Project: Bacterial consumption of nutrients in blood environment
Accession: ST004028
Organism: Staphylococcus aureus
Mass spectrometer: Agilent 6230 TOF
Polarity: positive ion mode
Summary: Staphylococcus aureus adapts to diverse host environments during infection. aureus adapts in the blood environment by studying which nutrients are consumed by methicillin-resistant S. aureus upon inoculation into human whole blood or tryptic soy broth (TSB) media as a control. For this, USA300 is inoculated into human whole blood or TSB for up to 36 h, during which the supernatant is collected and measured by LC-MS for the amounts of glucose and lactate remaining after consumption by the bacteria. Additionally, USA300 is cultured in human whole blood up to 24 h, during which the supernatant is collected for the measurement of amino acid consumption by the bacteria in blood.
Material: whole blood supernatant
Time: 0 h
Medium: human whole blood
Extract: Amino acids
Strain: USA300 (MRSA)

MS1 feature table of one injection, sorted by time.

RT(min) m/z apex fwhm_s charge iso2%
20.93 234.116 1.3e4 7 - -
20.93 254.112 9.0e3 11 - -
20.93 294.010 7.7e3 5 - -
20.95 278.205 1.9e4 6 - -
20.95 235.112 1.2e4 12 - -
20.95 268.126 9.7e3 40 - -
20.97 307.128 1.3e4 99 - -
20.98 246.065 2.1e4 7 - -
20.98 192.078 1.3e4 14 - -
20.98 337.057 1.0e4 16 - -
20.98 252.989 7.7e3 42 - -
21.00 144.116 1.7e4 12 - -
21.00 291.104 1.2e4 45 - -
21.03 104.058 9.3e3 52 - -
21.05 203.059 1.8e4 18 - -
21.05 159.005 1.5e4 11 - -
21.05 297.157 1.3e4 15 - -
21.05 254.120 9.3e3 9 - -
21.07 322.184 1.7e4 35 - -
21.08 203.103 9.9e3 8 - -
21.10 305.117 1.3e4 58 - -
21.12 327.076 9.7e3 6 - -
21.12 232.151 9.0e3 15 - -
21.12 272.966 8.6e3 277 - -
21.13 279.122 1.4e4 16 - -
21.13 277.117 1.0e4 15 - -
21.15 280.157 1.1e4 5 - -
21.18 293.134 2.6e4 21 - -
21.18 233.082 1.4e4 13 - -
21.18 212.103 9.3e3 16 - -
21.22 159.003 1.4e4 6 - -
21.22 337.049 9.6e3 6 - -
21.23 182.105 2.6e4 109 - -
21.25 273.074 9.7e3 14 - -
21.27 232.102 1.5e4 25 - -
21.27 254.116 9.3e3 30 - -
21.28 127.044 4.0e4 27 - -
21.30 200.054 1.4e4 7 - -
21.30 329.157 8.8e3 201 - -
21.30 204.028 7.8e3 50 - -
21.32 273.080 8.9e3 8 - -
21.33 142.069 1.2e4 29 - -
21.33 113.045 9.8e3 12 - -
21.35 285.113 1.4e4 71 - -
21.35 313.160 1.1e4 154 - -
21.35 199.087 1.1e4 15 - -
21.35 216.091 9.7e3 26 - -
21.35 315.026 8.9e3 6 - -
21.37 279.128 1.5e4 16 - -
21.37 189.062 9.0e3 64 - -
21.37 323.164 8.8e3 20 - -
21.38 327.075 1.1e4 44 - -
21.38 212.106 8.5e3 11 - -
21.40 276.091 9.1e3 12 - -
21.42 127.032 4.0e4 10 - -
21.42 127.068 3.3e4 10 - -
21.42 200.006 1.7e4 35 - -
21.43 297.156 1.2e4 20 - -
21.43 219.138 8.0e3 33 - -
21.45 263.178 7.8e3 10 - -
21.45 520.342 7.7e3 245 - -
21.47 241.098 3.4e4 19 - -
21.47 279.125 1.4e4 18 - -
21.47 224.107 8.5e3 10 - -
21.48 84.994 1.6e4 19 - -
21.50 322.188 1.9e4 38 - -
21.50 307.125 1.3e4 13 - -
21.52 171.088 1.9e4 12 - -
21.52 233.081 1.5e4 15 - -
21.52 108.105 1.0e4 6 - -
21.52 276.085 8.4e3 7 - -
21.53 223.102 2.3e4 113 - -
21.53 171.086 1.7e4 11 - -
21.53 246.124 1.3e4 13 - -
21.53 248.090 1.3e4 27 - -
21.55 203.058 2.0e4 11 - -
21.55 56.974 1.3e4 238 - -
21.55 315.025 8.2e3 7 - -
21.57 266.108 8.1e3 11 - -
21.58 322.184 1.8e4 8 - -
21.58 240.125 1.1e4 136 - -
21.60 278.205 2.1e4 25 - -
21.60 213.103 1.6e4 5 - -
21.60 232.101 1.4e4 9 - -
21.60 262.095 1.3e4 39 - -
21.60 280.157 1.1e4 13 - -
21.60 302.971 9.4e3 60 - -
21.62 192.077 1.2e4 28 - -
21.62 213.142 1.0e4 6 - -
21.62 232.151 9.5e3 9 - -
21.63 228.098 2.8e4 49 - -
21.63 233.078 1.5e4 20 - -
21.63 104.104 1.4e4 87 - -
21.63 266.113 7.9e3 17 - -
21.67 159.008 1.6e4 32 - -
21.67 232.106 1.6e4 11 - -
21.67 246.127 1.3e4 8 - -
21.67 199.085 1.1e4 37 - -
21.68 200.006 1.6e4 5 - -
21.68 315.029 9.4e3 7 - -
21.68 176.139 7.6e3 91 - -
21.72 150.123 1.1e4 112 - -
21.72 277.133 1.1e4 7 - -
21.72 296.158 1.0e4 44 - -
21.73 241.101 3.5e4 6 - -
21.73 281.135 1.2e4 8 - -
21.77 229.054 1.8e4 47 - -
21.77 233.082 1.5e4 7 - -
21.77 352.954 9.6e3 158 - -
21.78 219.056 1.0e4 118 - -
21.78 209.184 8.2e3 51 - -
21.80 279.131 1.5e4 14 - -
21.80 337.052 9.9e3 10 - -
21.80 381.212 8.2e3 124 - -
21.83 149.120 2.9e4 300 - -
21.83 276.088 9.5e3 10 - -
21.85 84.994 1.7e4 12 - -
21.85 266.107 7.9e3 8 - -
21.88 127.044 3.9e4 22 - -
21.88 281.139 1.3e4 38 - -
21.88 236.115 1.1e4 11 - -
21.88 176.043 9.3e3 124 - -
21.90 327.146 1.2e4 21 - -
21.90 273.091 1.1e4 10 - -
21.93 312.150 9.1e3 10 - -
21.93 104.060 8.6e3 20 - -
21.95 307.127 1.2e4 19 - -
21.98 287.092 1.3e4 15 - -
22.00 241.098 3.6e4 34 - -
22.00 278.213 1.8e4 15 - -
22.00 232.102 1.5e4 23 - -
22.00 219.057 9.6e3 28 - -
22.00 315.026 9.6e3 14 - -
22.00 212.104 9.4e3 64 - -
22.00 115.552 8.7e3 142 - -
22.02 112.551 1.3e4 15 - -
22.02 216.082 8.8e3 9 - -
22.02 189.061 8.2e3 14 - -
22.03 171.088 2.0e4 49 - -
22.03 279.125 1.4e4 9 - -
22.03 337.051 1.0e4 12 - -
22.03 321.028 7.7e3 32 - -
22.05 170.076 1.5e4 80 - -
22.05 248.091 1.3e4 11 - -
22.05 272.966 8.1e3 117 - -
22.08 235.112 1.4e4 14 - -
22.08 307.131 1.3e4 27 - -
22.08 175.031 8.3e3 5 - -
22.10 233.079 1.5e4 9 - -
22.12 293.136 2.7e4 54 - -
22.12 322.185 1.7e4 18 - -
22.12 273.082 1.0e4 15 - -
22.12 219.129 8.0e3 9 - -
22.13 219.138 8.2e3 25 - -
22.15 127.032 4.1e4 8 - -
22.15 159.006 1.6e4 32 - -
22.17 127.068 3.4e4 8 - -
22.17 278.204 2.0e4 23 - -
22.17 232.106 1.6e4 18 - -
22.17 235.115 1.5e4 13 - -
22.17 142.070 1.1e4 46 - -
22.17 218.148 8.0e3 23 - -
22.18 246.066 2.1e4 26 - -
22.18 154.071 7.7e3 28 - -
22.20 200.006 1.5e4 12 - -
22.20 277.130 1.2e4 16 - -
22.22 246.123 1.3e4 6 - -
22.22 172.088 1.2e4 85 - -
22.22 216.091 9.3e3 7 - -
22.23 104.094 1.2e4 8 - -
22.27 280.160 1.1e4 87 - -
22.27 399.244 7.9e3 32 - -
22.28 279.127 1.4e4 5 - -
22.28 216.084 8.5e3 7 - -
22.30 236.116 1.1e4 5 - -
22.30 323.157 1.0e4 19 - -
22.30 254.115 9.8e3 26 - -
22.30 325.158 9.0e3 9 - -
22.32 188.059 1.9e4 215 - -
22.32 270.117 1.3e4 8 - -
22.32 281.135 1.2e4 24 - -
22.33 323.166 9.2e3 6 - -
22.35 213.103 1.8e4 62 - -
22.35 302.971 9.1e3 75 - -
22.38 295.204 2.2e4 18 - -
22.40 232.101 1.5e4 14 - -
22.40 248.093 1.4e4 7 - -
22.40 192.079 1.3e4 25 - -
22.40 327.075 1.2e4 25 - -
22.40 142.068 1.1e4 10 - -
22.40 256.115 7.7e3 11 - -
22.42 229.054 1.6e4 33 - -
22.43 104.104 1.3e4 16 - -
22.43 297.153 1.2e4 12 - -
22.43 337.054 9.9e3 13 - -
22.43 224.107 8.2e3 66 - -
22.45 159.006 1.6e4 6 - -
22.45 254.115 9.5e3 9 - -
22.45 147.002 7.8e3 58 - -
22.48 278.206 2.0e4 10 1 -
22.48 142.071 9.8e3 22 - -
22.48 216.089 8.7e3 11 - -
22.50 287.089 1.3e4 7 - -
22.51 241.100 3.5e4 25 - -
22.51 288.112 1.2e4 17 - -
22.51 319.140 9.1e3 76 - -
22.51 209.183 8.1e3 25 - -
22.51 399.240 7.7e3 23 - -
22.53 234.116 1.4e4 12 - -
22.53 246.123 1.4e4 42 - -
22.53 236.118 1.1e4 13 - -
22.55 281.139 1.3e4 26 - -
22.55 179.541 1.0e4 116 - -
22.55 172.085 1.0e4 15 - -
22.55 273.087 9.6e3 15 - -
22.56 199.085 1.2e4 30 - -
22.58 235.119 1.6e4 23 - -
22.61 228.099 2.9e4 43 - -
22.61 172.088 1.0e4 74 - -
22.63 322.184 1.9e4 22 - -
22.63 232.107 1.5e4 6 - -
22.63 309.147 1.3e4 9 - -
22.66 235.116 1.5e4 9 - -
22.66 296.157 1.0e4 47 - -
22.66 266.110 8.2e3 6 - -
22.68 233.082 1.5e4 8 - -
22.68 273.078 9.8e3 11 - -
22.70 228.097 2.7e4 6 - -
22.70 297.160 1.3e4 14 - -
22.70 315.026 9.9e3 34 - -
22.70 104.059 9.4e3 58 - -
22.71 203.063 2.0e4 122 - -
22.71 189.061 8.1e3 11 - -
22.75 159.009 1.6e4 13 - -
22.76 223.103 2.1e4 112 - -
22.78 232.106 1.5e4 10 - -
22.78 287.093 1.3e4 73 - -
22.80 281.138 1.2e4 30 - -
22.80 323.160 1.0e4 32 - -
22.80 212.103 9.5e3 44 - -
22.81 325.161 9.3e3 103 - -
22.83 228.097 2.9e4 36 - -
22.83 192.078 1.2e4 6 - -
22.83 224.104 8.8e3 13 - -
22.85 248.090 1.3e4 9 - -
22.85 327.146 1.3e4 26 - -
22.85 327.075 1.1e4 26 - -
22.85 291.107 1.0e4 12 - -
22.88 127.044 3.9e4 42 - -
22.90 254.119 9.2e3 10 - -
22.91 295.205 2.2e4 81 - -
22.91 192.074 1.2e4 8 - -
22.91 232.151 8.7e3 25 - -
22.91 212.107 8.3e3 9 - -
22.91 218.149 8.1e3 7 - -
22.93 263.092 1.9e4 7 - -
22.93 240.125 1.1e4 44 - -
22.93 315.029 9.2e3 9 - -
22.93 189.061 9.1e3 8 - -
22.95 319.138 8.8e3 13 - -
22.96 236.123 1.3e4 13 - -
22.96 329.157 8.2e3 16 - -
22.98 277.131 1.2e4 7 - -
22.98 179.541 9.9e3 25 - -
23.00 314.000 1.0e4 19 - -
23.01 182.992 1.4e4 86 - -
23.01 313.997 1.1e4 7 - -
23.03 279.130 1.5e4 10 - -
23.03 199.085 1.1e4 11 - -
23.06 248.083 1.2e4 9 - -
23.06 273.085 9.5e3 5 - -
23.06 292.147 8.2e3 21 - -
23.08 76.035 2.2e4 201 - -
23.10 219.136 8.2e3 16 - -
23.10 209.184 7.8e3 10 - -
23.11 246.066 2.1e4 36 - -
23.11 322.189 2.0e4 14 - -
23.11 262.094 1.2e4 10 - -
23.11 266.113 7.7e3 12 - -
23.13 158.009 8.6e3 66 - -
23.13 276.088 8.6e3 12 - -
23.13 248.153 8.5e3 15 - -
23.15 127.044 3.9e4 29 - -
23.15 232.102 1.5e4 25 - -
23.15 311.029 1.4e4 15 - -
23.16 84.994 1.6e4 20 - -
23.18 159.009 1.6e4 18 - -
23.20 309.142 1.6e4 283 - -
23.21 293.137 3.1e4 67 - -
23.21 277.131 1.2e4 10 - -
23.23 165.009 7.6e3 30 - -
23.25 233.081 1.5e4 35 - -
23.25 199.087 1.2e4 13 - -
23.25 313.998 1.1e4 39 - -
23.25 272.102 1.1e4 80 - -
23.28 203.063 2.0e4 12 - -
23.28 278.201 1.9e4 15 - -
23.28 176.043 9.2e3 33 - -
23.28 329.160 8.2e3 11 - -
23.30 281.139 1.4e4 31 - -
23.30 305.122 1.3e4 8 - -
23.30 219.056 9.9e3 34 - -
23.30 216.093 8.8e3 8 - -
23.30 189.061 8.1e3 8 - -
23.31 296.158 9.8e3 16 - -
23.31 302.970 9.2e3 19 - -
23.33 279.129 1.5e4 17 - -
23.33 277.134 1.2e4 10 - -
23.33 212.105 9.6e3 11 - -
23.35 188.060 1.8e4 36 - -
23.35 232.101 1.4e4 8 - -
23.40 285.116 1.5e4 24 - -
23.40 153.074 1.0e4 182 - -
23.40 276.088 8.1e3 11 - -
23.41 232.151 8.2e3 8 - -
23.43 327.146 1.3e4 19 - -
23.45 254.115 9.3e3 7 - -
23.45 113.048 9.0e3 16 - -
23.46 235.121 1.9e4 51 - -
23.46 233.085 1.5e4 8 - -
23.46 192.082 1.2e4 16 - -
23.46 280.160 1.0e4 7 - -
23.48 246.069 2.1e4 6 - -
23.48 315.024 8.5e3 20 - -
23.50 263.095 1.8e4 16 - -
23.50 273.085 1.1e4 24 - -
23.51 246.124 1.5e4 13 - -
23.51 329.157 7.7e3 14 - -
23.53 127.031 3.9e4 8 - -
23.56 279.133 1.6e4 7 - -
23.56 240.125 1.1e4 13 - -
23.56 272.104 1.1e4 23 - -
23.61 248.082 1.3e4 5 - -
23.61 281.137 1.2e4 13 - -
23.61 287.089 1.2e4 6 - -
23.61 216.088 9.9e3 9 - -
23.65 203.061 2.0e4 27 - -
23.65 313.995 1.1e4 10 - -
23.66 254.115 9.9e3 20 - -
23.70 278.201 1.9e4 11 - -
23.71 192.080 1.3e4 15 - -
23.73 296.158 1.0e4 32 - -
23.75 276.088 8.8e3 22 - -
23.75 150.570 8.2e3 98 - -
23.76 127.032 4.0e4 9 - -
23.76 266.113 7.9e3 6 - -
23.78 236.120 1.2e4 10 - -
23.78 104.058 8.8e3 4 - -
23.80 200.034 1.4e4 13 - -
23.80 147.002 7.7e3 74 - -
23.81 280.155 1.0e4 12 - -
23.86 297.158 1.3e4 12 - -
23.90 159.007 1.6e4 15 - -
23.91 240.126 9.9e3 7 - -
23.91 323.159 9.9e3 26 - -
